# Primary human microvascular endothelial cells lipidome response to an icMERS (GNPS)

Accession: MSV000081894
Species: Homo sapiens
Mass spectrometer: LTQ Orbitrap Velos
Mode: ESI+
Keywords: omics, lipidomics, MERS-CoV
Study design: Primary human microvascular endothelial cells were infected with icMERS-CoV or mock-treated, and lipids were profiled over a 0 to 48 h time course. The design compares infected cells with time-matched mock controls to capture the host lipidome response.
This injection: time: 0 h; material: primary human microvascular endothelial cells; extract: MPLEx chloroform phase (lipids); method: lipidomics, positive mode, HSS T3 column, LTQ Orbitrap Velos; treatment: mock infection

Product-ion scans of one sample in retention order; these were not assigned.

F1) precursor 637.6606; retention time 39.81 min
312.3736	214
326.3727	999
458.3645	39
459.3633	62
563.4677	32
579.5357	80
580.5669	63
581.4502	818
582.4841	119
619.4808	145
620.5524	61
629.1568	174

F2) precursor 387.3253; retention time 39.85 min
173.0493	101
201.1041	999
219.1115	102
243.2375	67
331.2393	72
352.3904	37
369.2822	65
370.3387	54

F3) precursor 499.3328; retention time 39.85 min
387.2088	187
443.2716	999
499.3339	160

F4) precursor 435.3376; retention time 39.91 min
123.1276	68
127.1142	355
128.1713	260
137.1557	66
141.1336	363
149.1382	53
193.2498	70
207.2336	83
249.2295	53
275.1339	127
276.1869	241
277.1541	292
289.3383	93
290.2253	203
291.2679	319
293.2893	124
294.2608	187
295.2074	244
307.2386	81
308.2300	110
309.3069	170
323.2415	89
361.3616	73
377.3657	434
378.3924	49
379.3672	91
417.4329	999
418.4797	52

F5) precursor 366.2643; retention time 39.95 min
110.1196	35
138.1565	36
151.0760	71
156.1942	50
163.1916	35
164.1805	43
184.2213	32
212.2375	77
266.0890	34
275.3276	32
279.1867	37
282.3329	136
292.3085	33
296.2928	101
298.3560	143
309.3103	54
310.3633	999
324.3694	96
331.4125	97
336.4122	54
348.3645	626
349.3782	447

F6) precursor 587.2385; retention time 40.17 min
211.2015	250
212.2211	51
213.2327	63
250.1672	240
340.1205	35
341.2012	40
342.0373	82
569.4363	262
570.3094	999

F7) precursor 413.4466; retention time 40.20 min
171.0060	127
189.0159	181
245.1540	40
301.1414	999
302.1446	144
394.4388	30
395.3286	60
395.4059	35

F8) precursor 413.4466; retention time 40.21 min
188.9883	80
203.2571	135
245.1843	125
247.1787	67
269.2805	65
273.3301	64
283.1427	147
287.2583	79
301.1484	435
302.3194	63
303.3656	50
311.3000	57
313.2515	104
325.3213	128
339.2954	71
353.2123	177
354.2579	69
357.3849	362
358.3865	59
366.4286	158
367.4331	96
368.4507	109
369.1446	53
371.3461	80
377.4009	82
395.3672	999
396.3328	332
397.2110	55

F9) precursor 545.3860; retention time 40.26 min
123.1445	43
151.1711	33
224.1547	32
253.1735	36
261.2455	35
283.2567	68
403.2766	98
415.3223	88
417.4833	47
432.5224	41
433.2661	36
443.2992	35
445.4391	44
459.3305	142
471.3686	102
482.4607	65
483.5328	39
485.4942	80
487.4991	139
489.3235	950
490.1849	37
499.3915	72
500.3873	999
501.2615	49
502.4047	118
509.6008	54
527.5266	687
528.3532	150

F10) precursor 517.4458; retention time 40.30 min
363.3239	155
405.3174	999
406.4168	40
445.5059	41
499.4358	57
502.4766	113

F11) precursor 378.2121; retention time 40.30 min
97.0645	733
101.0383	425
102.8544	401
123.0679	408
142.1003	670
173.9781	404
225.7731	369
270.0952	363
348.3260	999

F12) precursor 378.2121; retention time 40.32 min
95.1157	110
97.0927	399
99.1181	215
101.1412	202
109.1387	224
110.1113	64
111.0907	187
113.1527	297
139.1799	149
149.1245	64
150.0603	60
155.1716	69
181.1291	117
195.1718	135
206.2437	67
248.2646	290
265.3333	98
266.2848	115
287.2484	121
301.2091	63
318.3192	89
320.2147	126
332.2047	109
333.2406	87
343.3699	104
348.3812	612
360.3177	999
361.2894	375

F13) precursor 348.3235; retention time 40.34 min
83.0364	149
107.1047	258
115.1089	114
124.9728	150
134.1023	90
143.1892	140
152.1805	118
154.0717	89
178.1053	75
181.1186	80
232.2278	101
234.1319	145
235.1777	270
245.3076	149
248.1546	112
251.0940	139
278.3276	95
285.1249	165
288.1463	227
289.2264	77
290.2234	363
293.2478	116
297.1189	100
302.1462	70
313.2623	254
330.3952	999
331.2953	719
340.2726	84

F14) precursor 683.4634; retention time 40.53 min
291.2802	45
370.4502	213
384.4109	31
413.2556	33
429.2766	99
463.3573	33
500.5030	48
559.7173	74
580.9294	35
623.6389	66
624.5048	692
625.5413	85
627.4076	60
638.4944	30
647.5792	64
648.7211	51
665.5289	155
666.4305	999
674.6207	80
678.3367	42

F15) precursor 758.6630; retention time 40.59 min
184.1411	999
207.9628	242
281.1119	137
429.0287	125
455.2930	116
461.2407	173
477.2556	109
503.4449	297
551.5728	256
573.5478	768
601.5377	140
617.7009	337
623.4729	150
626.6511	114
647.6600	200
655.3938	127
660.5964	260
671.3580	387
691.4588	189
695.5985	127
699.5691	530
715.3516	126
723.7604	266
724.6481	129
740.6185	295
741.5598	522
742.3901	134
747.9350	118

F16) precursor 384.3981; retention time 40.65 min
90.0549	36
310.3110	369
323.3316	405
324.3620	31
328.3581	68
342.3730	76
366.3736	999

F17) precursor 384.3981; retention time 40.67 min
323.3811	112
342.4050	31
366.3766	999
367.3157	151

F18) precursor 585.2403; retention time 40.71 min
211.1484	360
299.1871	33
340.0023	253
371.3519	32
372.3326	31
457.2461	43
509.2914	53
525.4285	46
527.4502	32
529.3391	190
566.6360	127
567.6216	470
568.2535	999

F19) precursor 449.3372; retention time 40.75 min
137.1682	33
141.0478	66
142.1165	62
149.1792	44
151.1915	49
165.1792	57
181.0575	35
183.1272	31
205.2133	44
247.2562	30
265.2426	37
270.3245	118
277.2206	37
281.2941	40
290.3378	52
291.3032	59
295.3420	47
309.2193	47
347.2917	33
386.4423	34
391.4408	98
393.2610	163
403.3749	48
405.4227	46
407.4731	43
413.4301	171
431.4382	999
432.3465	99

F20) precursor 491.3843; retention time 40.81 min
109.1160	51
123.1068	38
270.2780	34
323.3733	53
361.3285	32
379.4131	36
391.3744	40
431.4378	163
433.4572	191
434.3820	36
435.3066	117
445.3722	77
446.3155	62
455.4647	115
473.4102	999
474.1171	133

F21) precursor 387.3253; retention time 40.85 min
173.2033	99
201.1456	999
217.1935	118
219.1505	82
243.2122	134
261.2451	52
323.3985	37
331.2430	66
369.3286	200
370.3615	60

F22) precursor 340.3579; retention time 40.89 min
81.1110	34
99.1111	40
210.2022	30
211.2207	35
242.2903	83
250.2245	43
266.2880	66
267.1703	33
270.2744	41
281.2212	51
284.2497	999
285.2268	31
304.3351	74
322.3332	720
323.3867	207
324.9976	37

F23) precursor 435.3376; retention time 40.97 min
85.1141	284
139.1473	47
141.1729	273
149.0576	90
150.1067	62
154.9524	35
179.2275	51
225.2694	45
275.2133	110
276.1675	246
277.1782	351
289.1192	155
290.1854	334
291.2641	419
294.2574	104
295.1820	122
308.3249	106
309.3233	110
323.3236	46
333.2724	37
365.4120	52
375.4437	34
376.3536	40
377.4187	553
379.3598	39
399.3492	114
417.4630	999
418.2376	57

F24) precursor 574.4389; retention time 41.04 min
283.2509	66
317.3546	40
337.2666	45
363.2943	41
415.4406	53
420.4621	260
427.1984	77
446.0050	42
461.4662	64
476.2054	39
487.3365	379
490.5835	49
499.4414	60
512.4214	70
514.3805	64
516.5338	109
517.4594	151
518.4478	384
528.5316	38
529.4555	45
530.3293	101
531.3028	66
536.6440	46
537.7118	51
539.0642	122
555.5753	227
556.4798	999
557.4424	336

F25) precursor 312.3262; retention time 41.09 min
83.0466	41
96.0537	34
125.1342	65
149.0673	53
153.1841	112
165.9139	61
173.9504	51
175.8585	38
183.0872	89
184.1624	83
189.0785	77
201.2125	35
206.2444	34
224.2603	42
226.1871	36
228.1786	33
236.1310	34
242.2685	44
254.9973	61
263.2775	49
267.2870	194
271.1123	51
276.2065	113
277.7569	49
280.3275	34
284.3217	135
294.3544	999
295.2798	332

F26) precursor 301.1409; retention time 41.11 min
137.1498	151
142.9550	115
145.1204	77
149.0833	125
155.1462	93
171.0317	59
185.1584	38
187.2216	55
189.1794	250
200.2568	68
201.2240	73
210.9501	136
226.1087	94
227.2881	74
240.2963	894
241.0172	194
243.2777	67
245.2367	228
254.1005	53
255.1647	233
260.0383	111
269.1166	118
273.0866	75
283.3015	999
284.2686	433
298.1927	66

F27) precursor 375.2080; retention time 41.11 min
263.0835	180
319.1463	711
375.2088	999

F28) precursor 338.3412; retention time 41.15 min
97.1225	49
109.0643	32
142.1671	33
184.2333	32
198.1623	60
212.1819	42
254.3149	62
320.2748	65
321.3374	999

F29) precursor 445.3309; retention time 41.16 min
97.1009	47
105.0340	32
109.1012	42
123.1177	32
132.1384	999
139.1483	49
149.0235	612
149.0596	142
167.0346	68
193.0859	188
203.1061	30
314.3422	390
333.2768	76
341.0148	55
359.0335	39
377.3200	83
427.3531	72

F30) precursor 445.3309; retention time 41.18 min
81.0774	36
83.1120	69
85.1199	90
99.0902	86
132.1239	239
139.0861	600
141.0878	364
149.0838	98
167.0782	67
287.1272	154
289.1538	306
305.2273	176
307.1544	999
314.3612	293
333.3167	52
347.3579	33
377.3156	62
387.3540	61
389.4014	92
427.3583	366
428.4674	117
429.1673	152

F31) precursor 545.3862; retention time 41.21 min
235.1684	49
265.2919	60
306.1684	211
307.2948	163
371.2904	45
384.3095	53
403.2781	124
419.1882	83
433.4439	70
445.3059	52
457.3631	55
459.3233	59
460.4971	59
461.4167	117
469.4592	79
471.3741	70
482.5149	54
485.4542	121
487.4675	156
489.2924	813
500.4554	136
502.3415	148
509.3066	112
510.3954	88
517.5449	50
526.6961	157
527.4655	999
528.4149	334

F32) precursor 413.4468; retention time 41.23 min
111.1113	79
129.0979	107
171.1774	163
189.1469	107
203.1868	149
231.1624	83
245.2121	75
251.1618	72
255.1570	77
269.2007	72
283.1879	346
287.2442	195
297.2438	68
301.1312	737
302.0807	142
312.9203	199
325.3135	123
329.3701	80
339.2791	127
353.3216	290
357.3488	166
366.3961	155
367.4299	294
368.3766	79
385.2459	65
395.3613	999
396.4307	351
397.3062	70

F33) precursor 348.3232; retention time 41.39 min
95.1284	511
95.9549	133
113.1461	161
115.0480	186
139.1721	252
151.1644	220
169.1434	268
180.1741	97
181.2208	214
184.1120	66
212.1132	86
219.2366	88
230.2180	153
232.1555	129
245.2860	151
247.1276	63
249.2886	141
252.2074	141
263.1866	86
276.1189	63
284.9616	43
291.1514	235
303.3020	305
312.6740	133
320.0576	68
330.1989	464
331.1143	999
340.2500	373

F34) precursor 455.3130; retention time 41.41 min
155.1083	125
171.1109	77
175.0562	120
211.0352	82
217.1408	244
241.2690	78
245.2339	229
247.2620	81
253.0822	73
269.1258	137
273.2050	69
283.3338	88
287.1848	103
315.2374	412
323.1880	69
325.2167	144
329.2550	405
341.2926	121
355.1257	77
385.3273	73
394.9453	148
397.2679	88
398.4352	70
399.2178	491
413.4341	455
436.5057	266
437.4416	999
438.4620	554

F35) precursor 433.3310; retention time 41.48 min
85.1223	437
99.1331	175
127.1162	671
141.1028	691
149.0184	200
275.0906	999
289.0660	810
293.1684	276
307.2071	282
415.4301	52

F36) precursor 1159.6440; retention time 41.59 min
281.2538	225
317.0134	221
371.2418	167
555.3683	157
747.8947	247
771.7939	218
787.7997	178
794.1196	216
808.5926	225
819.3358	213
855.2750	245
877.4482	320
882.7559	225
891.8538	342
893.5672	283
899.5472	482
904.5687	252
905.3549	275
972.7711	360
995.9424	183
1018.9284	469
1069.6947	327
1082.9108	264
1117.5480	438
1123.8214	286
1124.7026	185
1138.4641	268
1141.9650	999

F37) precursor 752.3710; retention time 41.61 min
184.0076	999
184.8765	121
283.2582	52
287.1027	61
364.3149	47
392.4282	90
393.2681	67
479.3546	58
496.1208	73
497.5431	63
498.4133	49
565.3901	53
566.5035	77
567.5166	78
611.5894	110
620.6816	62
653.5264	61
654.8938	61
665.5378	166
676.6411	70
691.6886	71
693.5086	204
694.7136	160
707.1654	64
717.6016	206
720.9473	47
734.6672	248
735.6116	197

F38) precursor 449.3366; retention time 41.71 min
123.1071	172
135.0683	35
141.1504	47
142.1881	39
151.1707	72
177.1547	31
179.2164	37
191.2026	43
263.2588	34
290.2600	50
291.2781	125
308.2904	84
309.1852	108
323.3741	40
393.3714	131
403.4601	34
413.4972	107
431.4341	999

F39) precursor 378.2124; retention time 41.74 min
95.0852	718
105.9421	509
109.1009	999
113.0592	655
119.8548	493
130.8281	502
192.1846	452
202.0728	557
209.0681	466
262.1610	527
266.7207	431
272.2543	465

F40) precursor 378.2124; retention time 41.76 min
83.0500	78
94.9277	118
110.0368	82
113.1502	241
115.1260	188
117.1050	66
124.0421	71
141.1842	139
142.0374	78
155.0438	60
157.0728	91
159.1192	61
171.0972	74
176.9858	90
191.0225	176
197.1364	107
234.1969	90
247.2136	88
248.2810	152
301.1977	67
318.3462	115
320.2984	64
322.1902	156
327.3464	65
333.2936	69
348.3772	490
360.3196	999
361.3036	423

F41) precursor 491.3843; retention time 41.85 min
379.4423	42
395.3833	32
403.1868	32
417.4312	48
431.4099	174
433.4335	151
435.2097	74
445.3660	42
446.3379	62
455.5157	167
461.7099	31
473.4647	999
474.4195	67
483.2120	47

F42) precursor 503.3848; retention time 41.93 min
307.1102	44
335.1416	70
363.1727	254
364.3263	48
391.2041	999
419.2345	55
447.2663	716

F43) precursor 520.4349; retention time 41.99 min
197.2209	54
209.1230	42
215.2031	45
225.1537	62
227.2076	90
243.2579	66
264.3026	248
265.2322	60
266.3321	45
291.2974	65
390.3191	60
406.3758	118
407.3139	371
408.3601	380
414.4771	42
433.2316	67
436.8986	51
460.4855	106
461.4925	60
462.3799	70
464.2024	119
465.3911	45
475.2818	79
484.5617	83
485.4385	61
502.5009	999
503.4350	659
505.4894	123

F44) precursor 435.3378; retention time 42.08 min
85.0980	152
100.1094	45
123.1561	87
128.1544	141
141.1288	206
149.1388	81
150.0975	64
151.0849	102
275.1813	121
276.1864	237
277.2754	245
289.3186	91
290.2192	253
291.2078	406
294.2152	81
295.3419	88
308.3600	35
309.3237	82
321.3426	34
323.2000	71
351.4155	61
361.3194	45
375.3756	45
376.4128	40
377.4182	670
379.2424	35
399.4152	106
417.4234	999

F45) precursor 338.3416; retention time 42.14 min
125.1282	40
128.1163	33
163.2012	44
170.2019	37
198.2316	74
212.2421	89
226.2586	106
240.2812	82
254.2673	107
282.3503	75
296.3234	38
303.2746	467
320.3820	147
321.3247	999

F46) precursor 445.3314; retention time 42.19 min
99.1297	136
132.1274	266
139.1123	945
141.1265	609
148.9977	114
167.0735	66
189.0813	42
193.0901	36
287.1485	414
289.0872	744
305.2213	261
307.1717	999
314.3381	277
333.3171	98
377.2957	34
389.2522	234
399.4648	35
409.3878	38
427.3556	367
428.5213	96
429.2539	188

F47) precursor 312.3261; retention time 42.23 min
110.1271	82
111.1410	38
123.1375	130
149.0953	66
165.1617	74
170.0719	40
180.2052	51
183.0555	186
189.0084	64
194.0845	56
199.9889	44
201.1765	61
202.0932	103
226.1941	63
234.1250	54
243.2160	74
250.1413	67
252.2224	83
254.2909	121
255.0253	49
257.2842	63
266.1927	42
268.3319	90
276.2898	105
277.2497	72
283.3123	76
294.2620	999
295.1646	382

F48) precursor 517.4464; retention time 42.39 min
363.3245	157
405.2993	999
445.4142	55
502.4184	114

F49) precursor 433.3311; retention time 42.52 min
85.1023	404
99.0934	184
127.1095	552
141.1088	721
148.9866	433
275.0969	999
289.0883	899
293.1316	309
307.1770	255
415.4799	46

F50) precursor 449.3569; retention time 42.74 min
85.0933	399
99.1034	181
100.0986	86
123.1645	112
127.0696	36
141.1465	639
142.1419	466
143.1832	117
149.0571	86
150.1174	49
151.1440	95
167.0545	101
168.1105	106
169.1417	35
289.2525	166
290.1394	340
291.1674	443
307.1891	255
308.1894	865
309.1921	999
337.3305	44
348.7483	39
389.3815	47
391.4480	168
393.3426	60
403.3954	56
413.5081	63
431.4325	801

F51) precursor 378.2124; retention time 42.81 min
97.0643	921
113.0600	709
116.0699	493
123.0815	553
272.1604	586
283.8636	503
350.3288	560
350.3768	999
